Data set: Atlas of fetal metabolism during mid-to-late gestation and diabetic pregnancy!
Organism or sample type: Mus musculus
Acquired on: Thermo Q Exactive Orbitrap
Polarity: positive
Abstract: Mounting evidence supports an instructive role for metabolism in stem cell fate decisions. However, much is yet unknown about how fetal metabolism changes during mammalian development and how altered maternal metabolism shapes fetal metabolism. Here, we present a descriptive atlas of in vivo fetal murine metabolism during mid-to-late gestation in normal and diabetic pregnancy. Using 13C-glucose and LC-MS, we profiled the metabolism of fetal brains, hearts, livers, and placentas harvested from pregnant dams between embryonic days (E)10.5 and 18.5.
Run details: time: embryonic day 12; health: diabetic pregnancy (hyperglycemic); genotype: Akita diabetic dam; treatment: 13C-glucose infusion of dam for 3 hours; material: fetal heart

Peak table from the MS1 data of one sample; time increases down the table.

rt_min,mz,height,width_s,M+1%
3.71,213.0516,5.6e4,35,-
3.71,136.0438,5.1e4,32,-
3.71,128.0704,4.4e4,133,-
3.71,182.1019,3.1e4,47,-
3.71,250.1277,2.7e4,45,-
3.71,328.1378,2.3e4,44,-
3.71,189.0865,2.3e4,44,-
3.71,246.1441,2.2e4,35,-
3.71,511.2066,1.7e4,32,-
3.71,183.0413,1.7e4,73,-
3.71,207.0389,1.6e4,28,-
3.71,122.0810,1.5e4,47,-
3.71,165.0754,1.4e4,32,-
3.71,180.0863,1.2e4,13,-
3.76,300.1195,2.4e5,54,12
3.76,185.0568,6.2e4,38,-
3.76,133.0686,3.2e4,47,-
3.76,228.2679,3.1e4,45,-
3.76,394.1875,1.5e4,48,-
3.81,293.2576,5.3e4,25,-
3.81,136.0559,4.5e4,25,-
3.81,136.0569,3.3e4,19,-
3.81,115.0866,3.3e4,13,-
3.81,325.1528,3.2e4,32,-
3.81,462.1887,3.2e4,73,-
3.81,253.0923,2.5e4,35,-
3.81,136.0479,2.5e4,32,-
3.81,198.0427,2.2e4,16,-
3.81,205.1179,1.9e4,32,-
3.81,169.0855,1.5e4,35,-
3.81,182.0808,1.5e4,29,-
3.86,271.2734,1.3e5,28,20
3.86,210.1331,6.3e4,38,-
3.86,212.0861,6.0e4,74,-
3.86,202.0138,4.4e4,31,-
3.86,505.2316,4.2e4,67,-
3.86,322.1013,4.2e4,51,-
3.86,136.0802,3.7e4,38,-
3.86,136.0666,3.6e4,22,-
3.86,212.0530,3.1e4,89,-
3.86,342.2010,3.0e4,158,-
3.86,255.1436,2.5e4,54,-
3.86,152.0372,2.2e4,38,-
3.86,276.1432,2.1e4,41,-
3.86,196.0964,2.0e4,48,-
3.86,435.0825,1.8e4,25,-
3.86,257.1679,1.2e4,22,-
3.91,166.0724,1.8e5,41,9
3.91,114.0550,1.6e5,32,-
3.91,294.1536,1.2e5,25,24
3.91,166.1423,9.5e4,16,-
3.91,166.0497,8.2e4,28,-
3.91,166.0306,5.6e4,19,-
3.91,385.1955,4.5e4,28,-
3.91,237.0861,4.1e4,22,-
3.91,166.0569,3.6e4,25,-
3.91,253.2629,2.9e4,48,-
3.91,131.0490,2.8e4,19,-
3.91,223.9955,2.6e4,31,-
3.91,181.0522,2.5e4,31,-
3.91,136.1041,2.2e4,22,-
3.91,365.2056,2.2e4,86,-
3.91,413.1006,1.9e4,35,-
3.91,117.0658,1.8e4,57,-
3.91,350.1352,1.7e4,13,-
3.91,405.1981,1.4e4,41,-
3.91,280.1618,1.4e4,16,-
3.91,208.0633,1.3e4,22,-
3.97,377.1726,2.5e5,22,19
3.97,226.0815,1.3e5,32,-
3.97,210.0497,9.3e4,22,-
3.97,298.1134,8.3e4,41,-
3.97,199.1561,6.9e4,28,-
3.97,404.2170,5.0e4,22,42
3.97,149.0594,5.0e4,25,-
3.97,167.0829,4.9e4,25,-
3.97,103.0544,4.7e4,22,-
3.97,190.0857,4.1e4,19,-
3.97,188.0675,4.1e4,16,-
3.97,118.0651,3.9e4,25,-
3.97,300.1734,2.9e4,25,-
3.97,345.1100,2.9e4,16,-
3.97,241.1272,2.2e4,35,-
3.97,526.2167,2.2e4,16,-
3.97,254.1224,2.1e4,32,-
3.97,252.0474,2.1e4,102,-
3.97,126.0660,2.0e4,54,-
3.97,447.3566,1.9e4,13,-
3.97,248.0633,1.9e4,19,-
3.97,115.0632,1.7e4,35,-
3.97,258.1535,1.6e4,16,-
3.97,91.0539,1.6e4,16,-
3.97,262.1920,1.4e4,22,-
3.97,274.1751,1.4e4,16,-
3.97,326.1447,1.3e4,22,-
4.02,148.1328,1.4e5,22,-
4.02,332.1690,1.3e5,19,18
4.02,166.0617,1.2e5,19,-
4.02,166.0282,1.0e5,22,-
4.02,216.1225,5.4e4,19,-
